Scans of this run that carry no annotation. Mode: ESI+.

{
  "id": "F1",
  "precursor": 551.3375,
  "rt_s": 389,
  "MZ": [117.090, 133.087, 135.078, 142.176, 177.109, 181.104, 232.137, 305.186, 316.194, 325.223, 336.690, 345.175, 371.161, 373.170, 405.227, 429.235, 435.206, 450.185, 457.167, 488.778, 508.276, 527.984, 540.339, 540.848, 548.323, 548.841, 549.342, 549.422],
  "I": [44, 41, 41, 46, 85, 48, 42, 45, 44, 41, 54, 41, 46, 41, 42, 43, 44, 54, 44, 42, 49, 53, 44, 54, 74, 90, 100, 53]
}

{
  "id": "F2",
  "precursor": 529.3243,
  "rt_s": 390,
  "MZ": [109.105, 115.055, 133.084, 135.118, 149.098, 172.074, 199.124, 221.139, 232.981, 236.081, 236.131, 238.098, 265.158, 267.119, 273.230, 301.167, 339.248, 375.195, 385.195, 405.199, 444.347, 493.370, 517.160, 524.678, 526.298, 526.844, 527.446, 527.655],
  "I": [43, 49, 60, 45, 46, 62, 43, 62, 45, 60, 52, 46, 100, 47, 49, 45, 49, 51, 51, 43, 60, 57, 45, 47, 78, 49, 77, 48]
}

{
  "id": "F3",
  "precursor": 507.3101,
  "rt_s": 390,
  "MZ": [155.097, 174.029, 203.036, 221.139, 243.145, 246.084, 248.208, 260.107, 332.177, 381.688, 387.243, 399.122, 404.203, 433.236, 433.729, 439.144, 440.149, 444.146, 460.165, 460.224, 465.146, 466.165, 496.308, 504.802, 505.279, 505.320, 505.361, 507.303],
  "I": [7, 7, 9, 10, 7, 13, 8, 7, 7, 11, 8, 7, 7, 9, 9, 15, 8, 7, 8, 9, 8, 8, 8, 7, 8, 7, 10, 100]
}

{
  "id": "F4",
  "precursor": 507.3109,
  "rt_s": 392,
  "MZ": [139.032, 141.053, 155.098, 199.121, 201.106, 202.005, 221.050, 243.153, 265.171, 276.159, 287.142, 320.168, 351.091, 371.165, 381.129, 393.084, 397.119, 425.997, 433.759, 439.151, 448.156, 460.175, 465.169, 469.157, 496.820, 504.278, 504.784, 505.311],
  "I": [31, 40, 40, 35, 32, 34, 45, 74, 32, 50, 30, 32, 36, 56, 37, 47, 39, 31, 30, 48, 39, 41, 61, 50, 30, 32, 40, 100]
}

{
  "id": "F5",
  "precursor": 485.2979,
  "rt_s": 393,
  "MZ": [121.064, 127.149, 146.092, 165.090, 177.110, 188.102, 199.123, 209.141, 221.136, 237.113, 270.162, 287.185, 291.227, 354.220, 365.140, 371.160, 383.163, 384.155, 401.165, 406.164, 406.209, 419.180, 420.199, 424.181, 442.187, 455.721, 476.829, 483.391],
  "I": [25, 27, 23, 47, 43, 27, 25, 26, 28, 25, 24, 22, 31, 26, 35, 100, 51, 35, 45, 25, 26, 30, 40, 62, 57, 23, 34, 24]
}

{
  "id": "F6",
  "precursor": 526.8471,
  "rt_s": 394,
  "MZ": [127.148, 147.078, 157.103, 177.111, 221.137, 229.145, 236.234, 242.023, 254.135, 265.154, 292.185, 326.171, 336.288, 338.321, 342.400, 347.186, 350.428, 366.037, 384.149, 441.147, 447.200, 455.248, 455.749, 466.758, 506.856, 509.277, 519.310, 524.806],
  "I": [61, 68, 61, 77, 76, 69, 69, 68, 63, 73, 68, 64, 69, 82, 73, 87, 63, 64, 61, 61, 87, 63, 79, 90, 71, 100, 76, 84]
}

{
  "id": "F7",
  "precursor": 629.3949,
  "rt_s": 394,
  "MZ": [157.105, 164.079, 165.134, 177.114, 188.100, 197.115, 215.051, 249.147, 259.157, 302.231, 344.222, 351.181, 359.215, 371.157, 373.216, 385.184, 394.205, 453.312, 466.388, 469.271, 476.309, 480.222, 544.771, 583.026, 595.345, 605.038, 623.268, 626.342],
  "I": [40, 41, 54, 46, 85, 39, 40, 39, 42, 49, 53, 48, 40, 46, 39, 66, 41, 65, 43, 100, 43, 40, 45, 41, 71, 40, 47, 40]
}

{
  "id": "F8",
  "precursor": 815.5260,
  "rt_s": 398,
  "MZ": [108.089, 219.166, 235.192, 250.191, 258.194, 265.080, 276.103, 277.172, 291.209, 344.255, 349.227, 430.102, 436.760, 446.153, 449.223, 480.397, 485.341, 491.259, 509.265, 519.285, 594.680, 610.431, 647.388, 649.415, 764.841, 811.481, 811.576, 813.483],
  "I": [35, 31, 31, 32, 35, 37, 32, 31, 30, 44, 35, 33, 40, 33, 31, 34, 36, 41, 31, 33, 30, 30, 37, 31, 41, 58, 33, 100]
}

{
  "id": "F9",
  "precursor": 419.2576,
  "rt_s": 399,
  "MZ": [123.117, 135.048, 146.948, 155.094, 165.088, 182.105, 207.143, 209.139, 211.066, 245.046, 268.155, 297.091, 311.169, 316.213, 317.206, 318.208, 325.195, 336.179, 369.192, 371.194, 384.829, 387.219, 397.188, 403.279, 409.732, 416.240, 417.216, 417.255],
  "I": [57, 63, 53, 58, 50, 55, 54, 62, 52, 50, 54, 51, 55, 62, 100, 95, 60, 54, 73, 58, 55, 57, 55, 50, 52, 93, 61, 76]
}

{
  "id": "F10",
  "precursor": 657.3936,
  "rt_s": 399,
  "MZ": [172.104, 198.131, 205.094, 211.092, 211.199, 217.117, 230.110, 267.153, 285.256, 286.241, 297.239, 339.714, 345.206, 347.187, 355.187, 371.162, 372.168, 384.337, 417.992, 429.165, 429.191, 471.376, 479.321, 496.404, 616.658, 623.364, 654.361, 655.413],
  "I": [48, 44, 80, 46, 52, 46, 47, 55, 53, 49, 57, 44, 86, 47, 48, 79, 46, 48, 45, 77, 100, 45, 52, 47, 56, 52, 47, 95]
}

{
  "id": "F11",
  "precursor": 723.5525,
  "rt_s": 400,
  "MZ": [159.116, 168.017, 189.062, 219.137, 231.214, 258.156, 273.178, 291.234, 298.242, 333.252, 375.242, 376.195, 413.196, 421.331, 469.278, 591.714, 593.439, 625.373, 640.308, 670.520, 687.496, 689.470, 703.432, 704.547, 705.528, 720.536, 721.329, 721.527],
  "I": [45, 45, 37, 38, 34, 38, 38, 69, 41, 41, 34, 35, 35, 34, 38, 43, 40, 36, 38, 77, 100, 34, 38, 37, 43, 37, 47, 37]
}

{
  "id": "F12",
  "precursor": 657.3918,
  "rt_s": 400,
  "MZ": [145.051, 159.123, 211.092, 211.205, 242.172, 243.076, 259.132, 263.130, 285.241, 287.250, 333.183, 345.149, 362.239, 393.191, 429.172, 430.168, 447.292, 469.278, 470.284, 471.267, 475.318, 483.374, 485.792, 486.723, 525.277, 568.875, 647.455, 657.382],
  "I": [2, 2, 2, 3, 2, 2, 2, 2, 2, 2, 2, 2, 2, 2, 9, 2, 3, 11, 4, 3, 2, 2, 2, 2, 2, 2, 2, 100]
}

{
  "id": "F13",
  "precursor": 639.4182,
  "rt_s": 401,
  "MZ": [125.094, 126.098, 129.057, 163.112, 172.118, 189.114, 215.090, 227.127, 228.126, 245.136, 246.144, 247.141, 285.243, 286.244, 287.246, 321.152, 341.253, 361.192, 370.235, 383.137, 455.338, 456.336, 475.351, 479.378, 511.335, 619.370, 623.417, 637.426],
  "I": [30, 30, 40, 29, 37, 29, 38, 64, 42, 100, 79, 31, 96, 49, 52, 33, 31, 34, 35, 32, 49, 47, 32, 52, 30, 33, 47, 41]
}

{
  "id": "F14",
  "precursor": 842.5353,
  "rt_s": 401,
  "MZ": [171.111, 175.070, 290.246, 296.159, 363.177, 371.161, 454.326, 457.262, 531.339, 532.305, 598.980, 641.389, 647.369, 675.395, 695.516, 718.451, 725.489, 746.434, 747.425, 748.411, 748.459, 758.468, 771.471, 772.482, 773.482, 792.450, 816.970, 840.504],
  "I": [22, 22, 18, 17, 24, 25, 17, 19, 18, 24, 17, 35, 17, 25, 19, 18, 24, 100, 98, 18, 19, 28, 55, 34, 21, 20, 17, 25]
}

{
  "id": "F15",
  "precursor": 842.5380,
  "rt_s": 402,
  "MZ": [173.135, 301.088, 335.217, 344.211, 447.799, 469.283, 501.356, 532.302, 541.297, 562.306, 575.267, 596.366, 641.407, 671.430, 679.416, 695.393, 725.487, 726.489, 727.494, 746.429, 747.431, 748.433, 759.460, 771.487, 826.462, 839.387, 839.510, 840.512],
  "I": [10, 12, 10, 11, 13, 38, 11, 29, 15, 12, 12, 14, 10, 10, 11, 17, 12, 20, 11, 100, 42, 21, 11, 36, 12, 11, 13, 15]
}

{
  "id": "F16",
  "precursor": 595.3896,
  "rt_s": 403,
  "MZ": [179.072, 195.025, 215.090, 233.109, 243.125, 247.169, 257.143, 262.191, 274.192, 287.088, 296.210, 301.143, 302.145, 303.143, 312.167, 317.210, 365.159, 375.202, 387.258, 406.242, 461.690, 469.243, 470.710, 517.242, 561.261, 592.397, 593.358, 595.383],
  "I": [5, 5, 4, 6, 6, 5, 5, 4, 5, 5, 5, 4, 5, 7, 5, 5, 6, 5, 4, 5, 5, 5, 5, 5, 5, 5, 6, 100]
}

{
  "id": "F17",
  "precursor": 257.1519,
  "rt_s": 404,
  "MZ": [115.076, 125.092, 155.107, 155.191, 178.175, 179.101, 188.942, 196.180, 197.178, 201.979, 213.106, 255.164],
  "I": [70, 70, 73, 78, 88, 68, 100, 58, 67, 70, 78, 58]
}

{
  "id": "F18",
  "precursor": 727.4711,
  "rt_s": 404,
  "MZ": [145.108, 201.134, 229.154, 243.124, 244.121, 247.203, 257.150, 258.152, 279.120, 286.245, 314.237, 315.180, 351.218, 372.179, 389.155, 406.270, 415.192, 426.189, 459.383, 507.309, 549.371, 630.529, 641.382, 676.539, 677.000, 725.399, 725.475, 725.584],
  "I": [30, 28, 24, 28, 25, 24, 75, 29, 35, 24, 29, 28, 27, 24, 24, 24, 26, 25, 31, 28, 43, 27, 57, 26, 29, 57, 100, 29]
}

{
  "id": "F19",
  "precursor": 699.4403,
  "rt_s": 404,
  "MZ": [173.150, 201.137, 220.089, 249.747, 257.143, 285.238, 327.200, 333.199, 369.075, 372.164, 423.303, 460.279, 465.362, 476.236, 485.285, 489.287, 503.304, 586.346, 587.349, 599.380, 605.288, 619.027, 668.920, 672.714, 689.329, 695.945, 697.380, 697.415],
  "I": [8, 9, 10, 7, 8, 14, 7, 8, 8, 7, 13, 8, 7, 8, 10, 13, 14, 100, 42, 11, 7, 8, 7, 8, 8, 7, 7, 16]
}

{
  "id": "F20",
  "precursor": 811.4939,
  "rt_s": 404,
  "MZ": [144.110, 145.100, 182.054, 227.068, 253.159, 257.146, 285.246, 335.213, 363.206, 365.188, 377.218, 431.275, 469.288, 471.237, 471.279, 479.371, 484.349, 505.356, 525.321, 551.328, 608.201, 667.393, 728.406, 807.971, 808.103, 809.467, 809.776, 809.980],
  "I": [33, 31, 26, 34, 27, 61, 29, 37, 33, 42, 26, 27, 30, 29, 28, 26, 33, 26, 35, 26, 27, 35, 29, 27, 26, 100, 26, 29]
}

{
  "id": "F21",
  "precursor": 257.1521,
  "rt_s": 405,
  "MZ": [68.962, 93.002, 133.094, 136.120, 145.974, 153.127, 165.160, 177.162, 196.170, 199.059, 213.179, 214.188, 215.031, 242.178, 255.127, 255.216, 255.255, 257.148],
  "I": [5, 5, 4, 5, 4, 4, 6, 4, 4, 4, 4, 8, 4, 6, 5, 4, 4, 100]
}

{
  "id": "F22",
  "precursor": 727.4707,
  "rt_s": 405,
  "MZ": [131.065, 149.095, 162.855, 177.008, 185.082, 186.050, 188.999, 203.938, 248.133, 257.146, 258.151, 279.120, 287.151, 390.318, 397.289, 412.269, 413.199, 435.314, 446.721, 540.280, 547.428, 639.432, 641.388, 653.515, 661.789, 688.498, 725.410, 725.465],
  "I": [14, 15, 14, 13, 13, 13, 13, 13, 13, 100, 21, 13, 13, 15, 15, 15, 13, 14, 13, 13, 13, 15, 41, 15, 13, 19, 81, 65]
}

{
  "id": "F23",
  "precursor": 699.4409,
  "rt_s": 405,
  "MZ": [105.075, 193.123, 220.084, 231.174, 259.080, 276.155, 334.131, 343.418, 363.186, 371.163, 372.159, 389.242, 419.177, 423.296, 485.290, 489.287, 503.381, 586.346, 587.347, 588.346, 599.384, 600.367, 681.518, 696.402, 697.309, 697.382, 697.414, 697.509],
  "I": [10, 13, 16, 9, 8, 11, 8, 10, 9, 15, 15, 8, 11, 12, 13, 10, 10, 100, 41, 22, 10, 9, 8, 11, 12, 12, 14, 10]
}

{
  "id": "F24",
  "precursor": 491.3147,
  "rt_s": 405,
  "MZ": [179.098, 229.115, 229.199, 257.148, 258.151, 267.168, 275.155, 277.076, 295.235, 301.101, 305.677, 306.227, 313.279, 322.651, 339.215, 350.208, 365.718, 423.296, 426.235, 426.288, 452.333, 459.157, 465.250, 469.113, 469.273, 469.713, 485.918, 489.348],
  "I": [8, 9, 9, 100, 13, 8, 9, 11, 9, 8, 10, 11, 8, 8, 10, 9, 13, 14, 9, 10, 8, 8, 11, 9, 9, 8, 9, 9]
}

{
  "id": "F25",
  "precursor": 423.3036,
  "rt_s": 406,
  "MZ": [109.100, 115.074, 121.101, 125.096, 125.134, 129.089, 137.128, 139.111, 149.132, 152.962, 157.118, 177.162, 178.163, 195.174, 196.178, 212.208, 213.184, 214.186, 221.115, 245.076, 297.187, 301.157, 302.142, 310.162, 374.717, 385.187, 420.274, 421.263],
  "I": [3, 3, 5, 5, 2, 3, 3, 4, 2, 2, 5, 34, 6, 67, 7, 2, 100, 12, 2, 2, 2, 2, 2, 2, 2, 3, 2, 2]
}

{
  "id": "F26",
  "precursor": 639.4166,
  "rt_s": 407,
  "MZ": [97.102, 157.101, 158.963, 171.064, 192.073, 216.086, 227.140, 228.145, 229.217, 235.131, 257.124, 271.148, 285.237, 301.139, 325.249, 341.205, 359.214, 362.248, 363.246, 364.259, 399.260, 429.178, 469.283, 485.897, 540.363, 553.299, 568.318, 614.037],
  "I": [24, 24, 26, 28, 32, 24, 25, 29, 27, 34, 25, 38, 48, 59, 29, 25, 100, 46, 56, 43, 25, 33, 25, 28, 35, 38, 24, 27]
}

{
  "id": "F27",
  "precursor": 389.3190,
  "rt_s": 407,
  "MZ": [123.114, 153.998, 156.008, 195.117, 201.067, 203.061, 221.121, 225.043, 228.185, 236.188, 251.124, 257.152, 261.067, 274.145, 279.048, 293.064, 326.158, 326.226, 346.216, 353.187, 358.285, 364.140, 366.110, 371.224, 378.286, 386.793, 387.062, 387.251],
  "I": [45, 41, 49, 41, 51, 58, 40, 44, 41, 60, 41, 50, 45, 52, 47, 47, 44, 48, 42, 47, 42, 41, 47, 44, 50, 42, 42, 100]
}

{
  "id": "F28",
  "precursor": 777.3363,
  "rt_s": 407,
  "MZ": [173.046, 229.124, 268.197, 271.201, 297.127, 314.226, 335.202, 349.233, 375.222, 386.169, 389.310, 476.233, 497.597, 518.347, 547.368, 581.192, 616.253, 623.866, 662.242, 663.242, 664.237, 664.470, 665.243, 666.249, 759.430, 773.487, 774.513, 775.326],
  "I": [5, 4, 4, 4, 4, 10, 4, 4, 5, 4, 5, 6, 5, 4, 5, 4, 4, 5, 32, 21, 52, 4, 22, 6, 5, 6, 5, 100]
}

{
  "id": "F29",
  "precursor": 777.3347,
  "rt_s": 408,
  "MZ": [220.094, 238.104, 333.177, 352.051, 354.050, 389.317, 419.214, 447.113, 465.128, 476.236, 477.241, 565.195, 567.180, 582.311, 662.240, 663.247, 664.237, 665.244, 666.246, 676.268, 677.273, 773.494, 774.413, 775.324, 775.436, 775.452, 775.496, 777.325],
  "I": [6, 3, 5, 3, 6, 3, 3, 2, 3, 6, 3, 5, 6, 3, 39, 12, 53, 17, 6, 3, 3, 4, 2, 88, 3, 3, 3, 100]
}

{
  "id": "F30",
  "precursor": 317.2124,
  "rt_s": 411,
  "MZ": [105.070, 135.120, 147.112, 152.033, 182.083, 185.125, 221.115, 231.132, 239.118, 239.174, 257.145, 283.212, 315.046, 315.185, 315.219, 315.275],
  "I": [94, 91, 72, 85, 100, 65, 87, 69, 76, 69, 70, 65, 83, 72, 82, 82]
}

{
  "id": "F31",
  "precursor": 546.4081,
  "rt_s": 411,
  "MZ": [158.063, 165.085, 177.111, 217.120, 221.171, 243.139, 247.208, 258.149, 265.193, 277.182, 286.248, 287.155, 303.146, 332.225, 353.201, 355.168, 368.185, 385.188, 399.200, 403.240, 404.228, 406.859, 425.216, 465.235, 529.375, 531.401, 543.179, 544.317],
  "I": [71, 49, 62, 46, 56, 70, 69, 51, 50, 54, 46, 46, 55, 68, 51, 54, 48, 48, 50, 71, 56, 63, 48, 46, 100, 51, 55, 48]
}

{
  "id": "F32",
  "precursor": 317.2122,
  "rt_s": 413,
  "MZ": [105.068, 119.084, 122.098, 135.053, 147.075, 151.114, 155.108, 175.138, 176.083, 181.158, 259.154, 317.208],
  "I": [5, 6, 6, 6, 5, 8, 5, 6, 5, 6, 6, 100]
}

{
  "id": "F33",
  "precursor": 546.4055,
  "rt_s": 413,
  "MZ": [68.038, 108.085, 121.062, 123.043, 127.148, 133.089, 165.093, 177.107, 221.140, 243.139, 247.201, 248.199, 284.906, 291.227, 299.146, 313.201, 315.085, 336.259, 359.163, 382.248, 425.219, 426.095, 437.735, 465.241, 529.366, 530.372, 531.388, 532.382],
  "I": [43, 48, 82, 41, 46, 45, 45, 48, 43, 45, 83, 48, 44, 46, 43, 50, 45, 50, 42, 42, 47, 43, 42, 66, 100, 85, 53, 46]
}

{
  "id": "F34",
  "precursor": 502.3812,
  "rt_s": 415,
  "MZ": [121.070, 131.067, 133.083, 147.079, 165.087, 166.095, 174.073, 177.112, 177.159, 220.935, 229.196, 243.112, 253.150, 285.118, 292.073, 335.264, 359.209, 361.044, 381.185, 387.708, 435.722, 463.175, 485.347, 485.436, 486.353, 498.396, 500.238, 500.794],
  "I": [35, 20, 22, 19, 23, 18, 20, 40, 24, 20, 20, 21, 20, 19, 19, 18, 46, 21, 21, 20, 24, 22, 100, 22, 47, 20, 23, 20]
}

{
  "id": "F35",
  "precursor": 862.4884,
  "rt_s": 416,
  "MZ": [121.104, 182.121, 195.064, 204.101, 235.134, 247.144, 329.166, 329.202, 339.189, 369.106, 371.174, 386.831, 397.179, 412.155, 565.291, 567.801, 571.288, 593.273, 594.271, 595.268, 634.379, 703.073, 708.339, 709.344, 748.434, 787.275, 815.492, 859.542],
  "I": [24, 23, 26, 25, 23, 24, 25, 34, 26, 23, 23, 24, 23, 25, 25, 24, 30, 100, 27, 37, 26, 24, 99, 63, 25, 29, 25, 39]
}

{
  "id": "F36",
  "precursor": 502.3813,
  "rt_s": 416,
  "MZ": [119.052, 121.064, 133.087, 137.050, 140.039, 162.130, 175.149, 177.110, 213.118, 271.165, 277.162, 287.148, 291.240, 292.233, 313.691, 317.038, 346.212, 359.212, 360.211, 394.707, 395.661, 415.184, 483.390, 485.343, 486.348, 487.348, 500.294, 502.375],
  "I": [34, 31, 31, 35, 50, 33, 38, 73, 32, 35, 39, 34, 32, 32, 31, 30, 32, 100, 48, 31, 31, 50, 43, 52, 88, 48, 44, 56]
}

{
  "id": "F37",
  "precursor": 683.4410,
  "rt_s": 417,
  "MZ": [101.022, 119.084, 145.101, 153.094, 159.136, 177.130, 224.165, 229.226, 239.123, 247.097, 275.194, 331.177, 371.162, 373.163, 375.253, 401.271, 407.193, 409.103, 457.197, 469.270, 470.292, 483.366, 488.779, 495.278, 583.113, 664.357, 681.375, 683.431],
  "I": [11, 10, 11, 12, 10, 10, 13, 10, 15, 11, 10, 13, 10, 10, 14, 13, 10, 12, 14, 35, 13, 16, 10, 14, 10, 12, 17, 100]
}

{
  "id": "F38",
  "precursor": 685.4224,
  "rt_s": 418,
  "MZ": [95.049, 133.062, 170.965, 208.141, 211.207, 241.126, 274.224, 285.242, 288.932, 299.194, 320.161, 330.145, 357.133, 371.147, 373.116, 386.158, 400.729, 414.207, 433.688, 469.279, 501.302, 508.336, 632.410, 641.396, 655.404, 675.329, 681.285, 683.432],
  "I": [8, 7, 7, 7, 9, 7, 8, 7, 7, 9, 7, 7, 7, 7, 9, 7, 9, 7, 8, 20, 8, 8, 8, 9, 7, 9, 7, 100]
}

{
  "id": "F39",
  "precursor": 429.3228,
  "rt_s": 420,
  "MZ": [109.101, 131.008, 185.126, 210.133, 211.207, 226.031, 226.948, 229.214, 269.104, 285.245, 323.138, 331.118, 332.159, 347.142, 351.181, 365.155, 373.258, 382.217, 383.912, 386.171, 388.720, 398.139, 422.234, 426.749, 427.152, 427.218, 427.269, 429.319],
  "I": [9, 8, 9, 9, 9, 9, 8, 9, 8, 9, 9, 9, 9, 9, 8, 8, 8, 8, 11, 9, 10, 10, 10, 8, 7, 8, 13, 100]
}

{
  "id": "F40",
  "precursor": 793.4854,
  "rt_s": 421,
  "MZ": [137.089, 143.089, 153.090, 158.957, 203.132, 211.208, 225.128, 285.241, 317.208, 356.253, 363.214, 419.180, 424.758, 469.273, 470.281, 512.779, 531.815, 565.939, 569.296, 592.428, 610.451, 611.435, 635.442, 668.786, 697.815, 724.984, 791.555, 791.970],
  "I": [41, 47, 53, 41, 44, 44, 47, 84, 47, 45, 41, 43, 40, 100, 57, 46, 47, 40, 58, 53, 78, 45, 56, 43, 44, 41, 52, 43]
}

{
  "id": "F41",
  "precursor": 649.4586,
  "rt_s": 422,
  "MZ": [111.114, 123.079, 138.060, 158.973, 201.083, 226.975, 227.047, 239.232, 245.139, 251.133, 251.196, 257.136, 259.155, 267.164, 301.150, 307.259, 325.213, 341.197, 345.157, 362.179, 381.210, 406.190, 421.183, 439.352, 526.782, 531.264, 577.187, 647.349],
  "I": [58, 61, 89, 67, 66, 100, 73, 58, 59, 67, 55, 55, 100, 64, 69, 78, 59, 55, 58, 61, 72, 67, 61, 75, 56, 58, 59, 61]
}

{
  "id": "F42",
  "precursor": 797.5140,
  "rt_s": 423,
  "MZ": [138.061, 211.204, 227.120, 277.249, 313.278, 349.196, 351.214, 363.222, 383.800, 422.325, 429.344, 449.300, 469.275, 470.283, 569.293, 599.445, 614.397, 618.442, 645.340, 724.123, 754.404, 793.480, 793.528, 794.469, 794.981, 795.487, 795.985, 797.504],
  "I": [2, 2, 2, 2, 2, 3, 2, 3, 3, 2, 2, 2, 9, 3, 5, 2, 2, 3, 2, 2, 3, 4, 2, 6, 20, 21, 10, 100]
}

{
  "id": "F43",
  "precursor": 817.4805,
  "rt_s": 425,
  "MZ": [215.058, 237.107, 240.296, 301.098, 317.180, 451.291, 466.359, 507.251, 509.284, 537.370, 569.268, 618.454, 659.457, 664.342, 675.380, 676.421, 689.365, 744.390, 784.386, 784.581, 800.469, 801.578, 813.494, 813.600, 814.483, 815.501, 815.562, 817.470],
  "I": [9, 9, 13, 10, 9, 9, 13, 13, 11, 10, 11, 9, 9, 9, 13, 10, 9, 9, 10, 10, 9, 12, 19, 10, 10, 12, 28, 100]
}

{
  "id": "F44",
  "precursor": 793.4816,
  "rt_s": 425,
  "MZ": [131.084, 136.122, 147.112, 181.051, 215.099, 221.154, 331.191, 351.217, 352.222, 387.160, 413.131, 439.339, 447.284, 469.278, 565.263, 569.282, 596.408, 633.458, 697.401, 708.305, 760.561, 771.623, 773.969, 790.460, 791.510, 791.562, 791.968, 793.470],
  "I": [27, 30, 26, 30, 29, 26, 28, 37, 38, 28, 25, 41, 40, 100, 28, 73, 28, 27, 34, 30, 34, 27, 42, 26, 42, 37, 45, 80]
}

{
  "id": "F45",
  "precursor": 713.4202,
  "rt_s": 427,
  "MZ": [193.101, 243.093, 243.164, 285.240, 299.159, 301.089, 311.264, 315.828, 346.246, 349.266, 353.199, 373.113, 387.254, 401.149, 469.274, 481.179, 541.294, 549.387, 555.365, 600.353, 606.309, 612.368, 645.401, 653.069, 697.403, 699.393, 711.396, 713.410],
  "I": [7, 9, 8, 21, 9, 10, 7, 8, 7, 8, 7, 21, 8, 8, 20, 8, 16, 7, 7, 15, 7, 13, 7, 7, 8, 8, 7, 100]
}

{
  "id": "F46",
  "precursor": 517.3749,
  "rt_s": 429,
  "MZ": [109.065, 178.115, 228.041, 238.144, 271.244, 283.116, 285.235, 288.141, 291.105, 305.219, 306.204, 307.124, 328.005, 357.227, 385.182, 403.695, 419.194, 436.159, 468.347, 497.345, 497.379, 511.194, 511.870, 515.222, 515.328, 515.380, 515.795, 517.370],
  "I": [7, 5, 5, 6, 5, 5, 6, 5, 6, 5, 5, 6, 5, 6, 9, 6, 6, 6, 6, 8, 5, 5, 5, 5, 11, 5, 6, 100]
}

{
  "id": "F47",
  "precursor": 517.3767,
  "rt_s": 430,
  "MZ": [133.984, 169.099, 200.103, 203.056, 204.092, 218.016, 235.119, 263.133, 287.150, 289.047, 290.022, 297.102, 301.129, 305.104, 306.186, 310.229, 315.700, 329.195, 377.203, 385.177, 445.288, 453.167, 453.342, 477.229, 488.542, 502.828, 514.724, 517.371],
  "I": [8, 7, 7, 7, 8, 7, 7, 7, 9, 9, 9, 7, 13, 8, 8, 7, 7, 7, 7, 8, 7, 7, 7, 8, 10, 8, 8, 100]
}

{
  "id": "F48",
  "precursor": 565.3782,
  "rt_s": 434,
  "MZ": [91.056, 110.064, 173.124, 199.093, 221.119, 226.948, 235.135, 249.148, 254.006, 285.119, 298.909, 309.224, 317.135, 338.172, 364.327, 366.298, 422.092, 439.224, 465.243, 474.328, 505.340, 519.382, 555.815, 561.107, 562.328, 562.394, 563.368, 565.371],
  "I": [7, 10, 8, 8, 9, 16, 7, 8, 9, 7, 8, 8, 8, 7, 9, 8, 7, 7, 7, 9, 7, 9, 10, 7, 9, 13, 24, 100]
}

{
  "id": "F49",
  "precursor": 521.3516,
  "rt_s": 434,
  "MZ": [127.108, 176.075, 195.114, 239.147, 243.121, 243.146, 247.088, 270.278, 271.054, 285.226, 287.145, 287.169, 334.733, 337.290, 338.205, 341.842, 348.219, 351.178, 354.239, 374.160, 453.182, 459.363, 475.187, 488.837, 498.513, 506.477, 518.969, 521.347],
  "I": [9, 8, 8, 7, 7, 7, 9, 7, 7, 8, 9, 7, 7, 7, 8, 8, 7, 9, 8, 10, 8, 8, 12, 8, 9, 7, 9, 100]
}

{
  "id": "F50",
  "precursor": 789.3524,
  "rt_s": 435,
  "MZ": [234.111, 285.243, 314.231, 315.234, 347.195, 352.048, 380.220, 402.198, 403.204, 422.329, 469.277, 490.249, 581.224, 602.403, 609.430, 662.242, 663.240, 664.240, 672.432, 672.933, 673.430, 673.936, 676.256, 677.257, 678.256, 679.266, 743.451, 789.341],
  "I": [6, 11, 66, 9, 10, 6, 7, 52, 17, 5, 6, 5, 6, 6, 7, 9, 6, 11, 18, 28, 6, 5, 52, 13, 42, 14, 7, 100]
}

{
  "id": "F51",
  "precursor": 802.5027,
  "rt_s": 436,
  "MZ": [213.063, 273.112, 285.243, 291.122, 314.234, 366.296, 402.196, 413.212, 433.768, 454.793, 529.301, 587.385, 621.461, 623.422, 642.427, 714.424, 777.473, 777.969, 779.987, 798.518, 798.980, 799.054, 799.504, 799.987, 800.067, 800.518, 800.982, 802.491],
  "I": [4, 5, 6, 5, 4, 5, 5, 6, 6, 6, 6, 5, 6, 5, 4, 4, 7, 7, 9, 5, 21, 5, 24, 25, 4, 19, 8, 100]
}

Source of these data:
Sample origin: Cyanobacteria
Mass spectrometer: maXis
Preparation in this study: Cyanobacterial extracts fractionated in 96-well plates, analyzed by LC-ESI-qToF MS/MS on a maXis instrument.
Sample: method: LC-ESI-qToF MS/MS, maXis
Study: Cyanobacteria
